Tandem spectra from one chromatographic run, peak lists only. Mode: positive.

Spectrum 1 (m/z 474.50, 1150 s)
strong (>30%): 184.073 227.201 341.017 341.308 387.328 401.310 419.319 429.092 429.333 435.318 437.329 445.120 445.332 446.123 447.344 451.353 452.329 453.310 455.310 457.297 459.311 461.326 463.340 465.312 465.361 471.286 472.243
medium (5-30%): 277.216

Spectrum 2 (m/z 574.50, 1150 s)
strong (>30%): 562.329 563.333
medium (5-30%): 162.955 341.306 503.255 504.257 559.474 561.309 564.334 565.341 571.328
weak (<5%): 279.231 505.262 524.375 550.378 550.627 553.340 554.355 555.341 557.270 557.365 557.453 560.467 561.492 564.440 566.357 569.331 572.333

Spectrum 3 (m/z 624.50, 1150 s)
strong (>30%): 184.072 341.303 355.069 356.071 562.325 583.320 601.342 607.369 609.440 610.188 611.180 612.181 613.186 613.417 615.436 616.175 616.439 617.446 618.424 619.483 621.377
medium (5-30%): 281.048 565.304 605.328 608.396 609.335 611.318 619.389

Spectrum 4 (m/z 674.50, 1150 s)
strong (>30%): 165.091 184.073 227.200 461.361 654.417 655.419 658.471 659.470
medium (5-30%): 341.016 355.072 429.086 430.091 443.352 444.353 462.360 562.328 616.169 651.413 652.428 657.295 659.386 660.479 661.401 663.437 664.425 665.440 666.397 669.383

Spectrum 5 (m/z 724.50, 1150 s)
strong (>30%): 184.074 227.199 701.553 702.494 703.508
medium (5-30%): 562.327 685.464 703.309 704.336 704.505 705.518 707.439 708.488 709.419 711.385 712.427 712.515 713.302 713.487 714.504 715.427 715.557 716.532 717.562 718.541 719.417 720.535 722.508

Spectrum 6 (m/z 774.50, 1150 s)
strong (>30%): 184.075 758.573 759.577 760.585
medium (5-30%): 737.449 761.594 766.575 767.454 770.517
weak (<5%): 185.076 562.335 738.474 758.231 760.232 762.585 763.445 767.561 768.470 768.589 769.582 771.515

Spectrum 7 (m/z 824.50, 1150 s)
strong (>30%): 184.073 804.540 806.558 808.573 809.602 810.588 811.608 820.526 821.525 822.544
medium (5-30%): 521.317 562.332 758.573 763.461 800.568 805.530 807.433 807.576 811.472 812.510 812.597 812.672 813.512 814.582 815.449 816.578 816.631 818.608

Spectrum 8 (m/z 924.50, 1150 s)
strong (>30%): 562.323 563.333 908.248
medium (5-30%): 426.345 503.253 546.348 564.332 676.415 696.408 708.356 742.372 774.332 794.348 796.519 808.305 826.256 888.553 904.583 904.912 906.266 907.247 909.296 909.545 912.556 913.026 918.543 921.504 922.001

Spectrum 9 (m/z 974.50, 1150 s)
strong (>30%): 546.361 562.328 563.336
medium (5-30%): 487.283 564.318 678.400 694.370 696.381 828.274 900.198 906.171 922.180 952.623 953.468 954.668 955.419 956.567 958.171 960.146 962.148 963.504 964.534 964.602 965.480 966.894 967.425 969.536 972.264

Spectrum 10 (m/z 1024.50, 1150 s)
strong (>30%): 546.357 562.330 563.340
medium (5-30%): 524.366 547.369 548.370 796.538 820.501 858.222 960.139 992.098 1000.919 1001.381 1001.621 1002.593 1002.696 1006.077 1006.577 1007.572 1008.599 1009.702 1009.976 1012.707 1013.558 1018.950 1019.208 1019.585 1021.615

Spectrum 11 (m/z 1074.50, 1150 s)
strong (>30%): 562.329 563.328 1064.637
medium (5-30%): 336.687 546.361 564.327 573.331 796.539 958.122 1050.882 1051.639 1051.908 1052.562 1052.608 1053.554 1054.933 1056.518 1058.608 1058.855 1060.578 1061.668 1065.550 1065.675 1067.963 1070.771 1071.489 1071.548 1072.511

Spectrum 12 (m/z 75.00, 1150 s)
strong (>30%): 59.049
medium (5-30%): 53.001 53.037 58.031 60.079 61.033 65.040 69.045
weak (<5%): 55.052 57.032 58.995

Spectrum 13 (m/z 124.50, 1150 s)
strong (>30%): 59.048 118.085
medium (5-30%): 58.065 59.071 65.037 72.081 73.064 89.060 91.054 106.062 107.071 108.078 109.077 114.067 114.090 119.089 121.028 121.091 122.092
weak (<5%): 55.053 56.049 57.033 57.071 61.033 70.064 86.062 93.048 98.071

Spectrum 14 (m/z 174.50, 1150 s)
strong (>30%): 149.023 158.154
medium (5-30%): 73.064 91.052 93.061 102.090 105.071 107.082 112.895 115.053 117.055 118.075 131.081 133.064 135.043 135.103 146.097 150.025 152.140 158.098 159.153 161.097 162.113 163.037 165.099 170.096 172.084 172.165

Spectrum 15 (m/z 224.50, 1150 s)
strong (>30%): 149.024 205.159
medium (5-30%): 57.071 73.066 77.039 105.070 121.104 131.097 141.002 145.104 149.060 158.030 159.065 165.055 173.085 174.130 175.148 177.055 177.126 195.124 201.039 206.079 214.090 217.110 219.178 220.180 221.146 222.102

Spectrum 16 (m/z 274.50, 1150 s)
strong (>30%): 149.024
medium (5-30%): 150.028 205.086 256.302
weak (<5%): 57.070 74.097 121.029 201.050 270.283

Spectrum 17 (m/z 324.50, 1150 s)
strong (>30%): 91.055 112.896 147.080 163.074 240.270 301.145 304.299 305.309 317.121 319.230
medium (5-30%): 119.087 133.098 149.024 183.116 197.133 212.236 257.243 275.204 279.231 281.244 293.202 297.242 305.254 307.218 313.238 313.267 314.246 321.244

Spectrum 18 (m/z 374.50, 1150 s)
strong (>30%): 129.017 149.022 163.074 185.080 221.155 299.158 331.259 351.190 355.072 355.284 356.294 356.388 357.390 361.223 365.298
medium (5-30%): 119.085 129.054 199.155 259.154 281.240 305.251 329.245 335.259 347.253 349.289 353.187 353.262 371.310

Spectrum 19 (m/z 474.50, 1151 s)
strong (>30%): 184.073 227.200 341.018 341.309 401.297 405.339 417.315 419.312 427.324 429.089 429.333 433.333 437.331 443.311 445.123 445.327 447.341 459.306 461.325 463.339 464.333 465.349
medium (5-30%): 147.067 387.321 446.127 451.359 452.329 463.268

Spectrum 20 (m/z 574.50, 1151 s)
strong (>30%): 562.325 563.331
medium (5-30%): 162.956 341.304 503.252 504.255 559.467 561.313 561.482 564.330 565.330 571.331 572.349
weak (<5%): 279.236 505.252 550.639 551.635 553.413 557.267 559.304 560.312 563.218 564.474 565.414 566.340 567.375 569.322 569.428

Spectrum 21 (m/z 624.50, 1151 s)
strong (>30%): 184.072 341.304 355.067 562.323 583.326 605.335 610.188 611.185 612.179 614.437 615.437 617.441 618.439 619.472 620.467
medium (5-30%): 281.052 356.070 357.065 546.343 565.317 601.332 608.369 609.372 609.442 613.199 614.185 616.451 621.454

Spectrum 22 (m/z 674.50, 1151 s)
strong (>30%): 165.092 184.075 227.202 443.352 461.362 654.422 655.425 658.471
medium (5-30%): 341.021 425.336 429.087 444.350 462.368 562.331 626.395 641.459 642.446 651.442 655.155 656.355 657.374 659.380 659.480 661.416 663.443 665.391 665.450 666.446

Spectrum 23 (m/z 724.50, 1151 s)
strong (>30%): 184.073 227.201 702.500 703.503
medium (5-30%): 177.112 221.139 228.203 562.321 669.485 685.470 686.464 701.558 704.514 705.492 707.457 708.381 708.440 709.410 709.469 710.418 711.436 713.318 713.489 714.476 717.544 718.541 719.339 722.512

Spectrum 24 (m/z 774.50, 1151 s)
strong (>30%): 184.075 758.575 759.581 760.587
medium (5-30%): 761.589 766.573 767.458 770.509
weak (<5%): 185.079 562.322 737.462 752.526 758.234 762.586 767.581 768.461 768.594 771.538

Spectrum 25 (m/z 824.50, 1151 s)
strong (>30%): 184.073 806.556 808.581 809.578 810.593 811.613 820.526 821.528 822.535
medium (5-30%): 562.325 763.466 800.529 801.424 801.549 804.544 805.564 807.558 811.480 812.500 812.621 813.491 814.417 814.567 816.592 817.456 818.598 819.600 822.387

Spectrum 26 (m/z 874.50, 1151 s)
strong (>30%): 546.355 562.330 850.604 851.473 854.591 856.515 860.572 861.649 864.473
medium (5-30%): 503.275 544.507 678.400 796.518 797.521 798.487 852.493 855.477 855.609 858.535 859.536 859.658 861.484 863.467 865.633 869.579 870.440 871.590 872.529

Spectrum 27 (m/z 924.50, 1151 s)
strong (>30%): 562.331 563.326 694.415
medium (5-30%): 546.355 547.363 627.528 662.421 690.381 796.523 797.505 810.294 901.562 902.520 905.505 909.246 910.450 911.413 912.502 913.841 915.698 916.527 917.379 918.518 918.576 919.383 919.524 920.606 922.546

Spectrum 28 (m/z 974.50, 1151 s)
strong (>30%): 546.355 562.330 958.166 961.510
medium (5-30%): 563.346 564.336 674.406 692.374 796.515 902.191 951.568 954.161 954.629 955.454 955.563 956.733 957.720 958.564 960.659 962.595 964.164 964.554 965.450 966.670 969.078 970.440 972.598 974.488

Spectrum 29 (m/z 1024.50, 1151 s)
strong (>30%): 546.344 562.324 1008.604 1012.637
medium (5-30%): 503.256 524.361 532.259 547.341 557.229 563.331 564.323 751.285 788.954 798.519 840.245 958.105 1001.491 1003.649 1007.599 1007.693 1010.710 1011.642 1013.597 1017.717 1018.382 1020.935 1022.377 1022.970

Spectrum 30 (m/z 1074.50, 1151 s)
strong (>30%): 562.323 1051.622 1064.701 1065.605 1071.501
medium (5-30%): 546.353 547.352 563.326 565.324 1052.549 1052.696 1053.631 1053.942 1054.589 1054.956 1056.565 1056.625 1057.554 1060.591 1061.258 1066.674 1067.976 1068.708 1068.909 1069.509 1071.154 1072.194 1072.490

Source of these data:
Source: Homo sapiens
Mass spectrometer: TripleTOF 5600+
Study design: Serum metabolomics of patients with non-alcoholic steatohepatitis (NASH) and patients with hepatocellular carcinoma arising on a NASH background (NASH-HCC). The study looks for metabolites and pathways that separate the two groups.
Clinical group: NASH without carcinoma
Method: SWATH positive mode
Material: serum
Project: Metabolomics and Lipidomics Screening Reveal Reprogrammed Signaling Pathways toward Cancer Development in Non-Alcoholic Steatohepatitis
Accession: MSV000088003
